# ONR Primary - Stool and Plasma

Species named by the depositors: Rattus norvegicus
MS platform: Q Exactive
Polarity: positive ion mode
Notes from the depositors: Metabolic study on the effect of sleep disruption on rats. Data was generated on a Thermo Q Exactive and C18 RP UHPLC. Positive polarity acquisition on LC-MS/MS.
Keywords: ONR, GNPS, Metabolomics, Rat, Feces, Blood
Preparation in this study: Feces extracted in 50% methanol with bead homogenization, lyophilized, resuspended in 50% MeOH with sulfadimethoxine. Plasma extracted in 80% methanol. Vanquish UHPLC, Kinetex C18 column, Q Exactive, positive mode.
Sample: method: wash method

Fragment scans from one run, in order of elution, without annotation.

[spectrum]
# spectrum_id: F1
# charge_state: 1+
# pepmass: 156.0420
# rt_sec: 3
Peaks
- [72.9378,28]
- [73.9468,2]
- [74.0972,22]
- [90.9483,13]
- [98.0151,2]
- [106.0841,3]
- [108.9588,3]
- [113.9640,39]
- [114.9660,3]
- [115.9644,5]
- [116.0029,2]
- [130.0629,13]
- [131.9744,30]
- [133.9745,3]
- [156.0421,100]

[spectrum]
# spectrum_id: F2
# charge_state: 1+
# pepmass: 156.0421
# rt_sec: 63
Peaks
- [72.9378,29]
- [73.9384,2]
- [74.0971,19]
- [90.9483,10]
- [96.9691,3]
- [108.9586,6]
- [113.9641,36]
- [114.9666,4]
- [115.9645,5]
- [130.0634,12]
- [131.9742,20]
- [133.9746,3]
- [156.0422,100]

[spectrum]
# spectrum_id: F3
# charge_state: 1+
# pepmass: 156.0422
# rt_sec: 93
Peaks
- [55.9352,3]
- [72.9378,33]
- [73.9380,3]
- [74.0971,12]
- [90.9483,10]
- [108.9585,3]
- [113.9641,45]
- [114.9656,3]
- [115.9641,4]
- [118.0180,3]
- [130.0632,9]
- [131.9745,27]
- [156.0422,100]

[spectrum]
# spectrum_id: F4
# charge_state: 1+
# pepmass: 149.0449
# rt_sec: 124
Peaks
- [65.0392,19]
- [74.9484,23]
- [121.0287,100]
- [126.9727,26]
- [130.0292,79]
- [149.0447,69]

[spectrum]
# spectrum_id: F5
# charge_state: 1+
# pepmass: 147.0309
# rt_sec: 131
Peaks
- [64.9280,3]
- [97.0082,5]
- [119.0856,3]
- [122.0192,6]
- [123.9647,22]
- [124.0151,100]
- [130.0292,9]
- [142.0257,13]
- [147.0302,4]

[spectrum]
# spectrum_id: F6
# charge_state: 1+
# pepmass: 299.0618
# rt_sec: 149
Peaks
- [253.1768,43]
- [266.8688,25]
- [282.2785,66]
- [299.0620,100]

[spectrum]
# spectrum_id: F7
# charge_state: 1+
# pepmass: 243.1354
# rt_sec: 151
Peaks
- [193.8903,5]
- [243.1357,100]

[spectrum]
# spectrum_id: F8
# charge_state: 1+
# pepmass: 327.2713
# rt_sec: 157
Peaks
- [77.0061,14]
- [87.0013,5]
- [95.0164,100]
- [97.1016,8]
- [113.0271,6]
- [236.7800,7]
- [256.9399,6]
- [310.3131,7]

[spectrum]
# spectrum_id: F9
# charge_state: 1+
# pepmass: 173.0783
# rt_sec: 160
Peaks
- [90.9036,4]
- [100.1128,8]
- [101.1159,5]
- [149.9405,15]
- [169.0347,25]
- [173.0788,100]

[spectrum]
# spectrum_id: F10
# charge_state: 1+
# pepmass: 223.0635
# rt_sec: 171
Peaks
- [58.4799,34]
- [77.0797,39]
- [86.5379,40]
- [114.2929,40]
- [161.3909,44]
- [204.3992,45]
- [223.0642,100]

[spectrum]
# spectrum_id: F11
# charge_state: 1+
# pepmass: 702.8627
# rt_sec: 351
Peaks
- [51.0210,3]
- [90.9772,48]
- [91.9077,4]
- [103.1086,4]
- [135.1420,4]
- [158.9640,50]
- [226.9516,100]
- [226.9741,6]
- [359.3143,4]
- [362.9263,12]
- [430.9155,5]
- [509.5247,4]
- [662.8171,4]
- [690.0286,4]

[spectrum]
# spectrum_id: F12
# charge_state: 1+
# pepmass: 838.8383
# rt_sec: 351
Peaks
- [90.9772,44]
- [90.9823,7]
- [99.0709,6]
- [158.9640,55]
- [208.9285,8]
- [226.9515,100]
- [307.8591,7]
- [362.9262,19]
- [430.9150,12]
- [825.4366,9]

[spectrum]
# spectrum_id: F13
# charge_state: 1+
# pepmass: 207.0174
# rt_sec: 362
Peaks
- [115.9644,100]
- [116.9727,5]
- [133.9747,46]
- [148.0866,4]
- [156.9908,8]
- [165.1135,5]
- [165.9910,7]
- [184.0016,14]

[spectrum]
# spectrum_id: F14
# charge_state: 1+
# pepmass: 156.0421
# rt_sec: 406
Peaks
- [72.9378,62]
- [73.9381,4]
- [74.0972,13]
- [74.9384,4]
- [90.9482,23]
- [108.9586,9]
- [113.9640,100]
- [114.9662,9]
- [115.9642,13]
- [130.0632,13]
- [131.9745,58]
- [132.9765,5]
- [133.9748,7]
- [156.0422,89]

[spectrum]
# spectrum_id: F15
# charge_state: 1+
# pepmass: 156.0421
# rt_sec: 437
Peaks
- [72.9378,32]
- [74.0971,18]
- [74.9380,2]
- [90.9483,13]
- [91.0911,2]
- [108.9586,5]
- [113.9640,46]
- [114.9662,2]
- [115.9642,7]
- [130.0632,9]
- [131.9744,33]
- [132.9773,3]
- [133.9751,3]
- [156.0422,100]

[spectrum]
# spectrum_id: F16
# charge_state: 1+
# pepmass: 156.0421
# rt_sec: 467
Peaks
- [72.9378,30]
- [74.0970,15]
- [90.9481,9]
- [96.9690,3]
- [113.9640,36]
- [114.9641,3]
- [115.9641,7]
- [130.0633,14]
- [131.9741,20]
- [132.9755,3]
- [156.0422,100]

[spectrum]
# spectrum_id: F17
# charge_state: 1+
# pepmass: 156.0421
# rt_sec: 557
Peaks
- [69.0310,3]
- [72.9380,19]
- [73.9177,3]
- [73.9382,3]
- [74.0971,20]
- [83.9157,2]
- [90.9482,7]
- [108.9587,3]
- [113.9640,33]
- [115.9642,7]
- [130.0633,15]
- [131.9743,16]
- [132.8221,2]
- [134.0991,2]
- [138.1012,3]
- [156.0421,100]

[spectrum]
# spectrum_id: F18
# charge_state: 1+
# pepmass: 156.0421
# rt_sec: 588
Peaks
- [72.9379,34]
- [73.9384,3]
- [74.0971,15]
- [74.9380,3]
- [90.9482,9]
- [108.9586,5]
- [113.9640,46]
- [114.9644,3]
- [115.9644,7]
- [130.0630,14]
- [131.9742,28]
- [132.9751,3]
- [156.0421,100]

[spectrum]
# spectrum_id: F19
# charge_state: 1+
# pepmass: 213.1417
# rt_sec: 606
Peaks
- [67.0554,4]
- [129.0484,25]
- [131.0290,7]
- [145.0431,28]
- [195.1315,20]
- [197.1102,8]
- [213.1419,100]

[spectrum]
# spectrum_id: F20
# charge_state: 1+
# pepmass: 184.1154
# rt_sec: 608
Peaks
- [58.0659,7]
- [61.0112,17]
- [62.9904,6]
- [77.0061,14]
- [79.0216,51]
- [81.0009,7]
- [81.0705,58]
- [84.9602,20]
- [93.0373,42]
- [95.0164,100]
- [102.9705,6]
- [113.0269,8]
- [118.0323,5]
- [161.0991,91]
- [162.0074,8]
- [162.1010,6]
- [179.1088,6]
- [184.1147,7]

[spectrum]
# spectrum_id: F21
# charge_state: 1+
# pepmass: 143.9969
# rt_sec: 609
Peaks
- [56.9656,4]
- [61.0112,4]
- [79.0179,4]
- [79.0218,12]
- [81.0705,5]
- [84.9603,54]
- [88.0764,4]
- [93.0374,6]
- [95.0166,14]
- [97.0080,7]
- [102.9708,18]
- [120.0240,12]
- [120.9813,9]
- [121.9666,17]
- [122.0195,100]

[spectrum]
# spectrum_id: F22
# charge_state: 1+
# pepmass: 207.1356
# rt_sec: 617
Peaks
- [79.9641,9]
- [84.9603,29]
- [115.9643,36]
- [133.9754,19]
- [162.0379,9]
- [165.1143,14]
- [166.0977,11]
- [202.0596,8]
- [207.1360,100]

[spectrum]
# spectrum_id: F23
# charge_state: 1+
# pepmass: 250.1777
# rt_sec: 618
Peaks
- [81.0709,8]
- [115.9729,8]
- [227.0207,8]
- [227.0405,31]
- [229.0015,21]
- [250.1776,100]

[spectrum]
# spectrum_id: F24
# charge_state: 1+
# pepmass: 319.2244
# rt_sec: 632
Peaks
- [66.0831,6]
- [75.9725,6]
- [319.2238,100]

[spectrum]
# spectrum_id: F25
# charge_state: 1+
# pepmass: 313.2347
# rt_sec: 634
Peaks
- [55.9520,4]
- [61.0170,4]
- [168.2099,5]
- [313.2350,100]

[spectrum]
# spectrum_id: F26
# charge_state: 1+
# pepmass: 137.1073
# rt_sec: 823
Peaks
- [136.1127,4]
- [137.0721,5]
- [137.0831,4]
- [137.1074,100]

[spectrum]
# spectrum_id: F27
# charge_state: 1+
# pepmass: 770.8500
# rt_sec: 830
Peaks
- [90.9772,53]
- [158.9640,64]
- [185.1073,6]
- [208.9382,5]
- [226.9516,100]
- [317.6589,6]
- [362.9264,21]
- [474.6927,6]

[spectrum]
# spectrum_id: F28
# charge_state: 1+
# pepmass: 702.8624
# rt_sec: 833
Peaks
- [57.0828,3]
- [90.9772,44]
- [158.9641,60]
- [226.9514,100]
- [334.7859,4]
- [362.9259,16]
- [540.4404,4]
- [639.6622,6]

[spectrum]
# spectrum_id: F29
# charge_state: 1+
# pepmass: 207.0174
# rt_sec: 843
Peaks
- [115.9644,100]
- [116.9722,5]
- [133.9748,50]
- [148.0870,3]
- [156.9909,6]
- [165.1139,6]
- [165.9910,7]
- [184.0017,15]

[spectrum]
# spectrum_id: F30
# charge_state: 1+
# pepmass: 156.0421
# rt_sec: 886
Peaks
- [72.9378,60]
- [73.9383,4]
- [74.0972,15]
- [74.9382,4]
- [90.9482,30]
- [91.9487,3]
- [108.9585,4]
- [113.9641,96]
- [114.9653,7]
- [115.9645,15]
- [130.0631,11]
- [131.9744,65]
- [132.9762,6]
- [133.9751,4]
- [156.0422,100]

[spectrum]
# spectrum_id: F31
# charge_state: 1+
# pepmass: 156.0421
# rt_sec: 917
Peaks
- [72.9378,30]
- [73.9387,2]
- [74.0972,18]
- [90.9482,14]
- [108.9585,5]
- [112.0523,3]
- [113.9641,51]
- [114.9660,4]
- [115.9644,8]
- [130.0633,12]
- [131.9744,27]
- [132.9766,4]
- [133.9745,3]
- [156.0422,100]
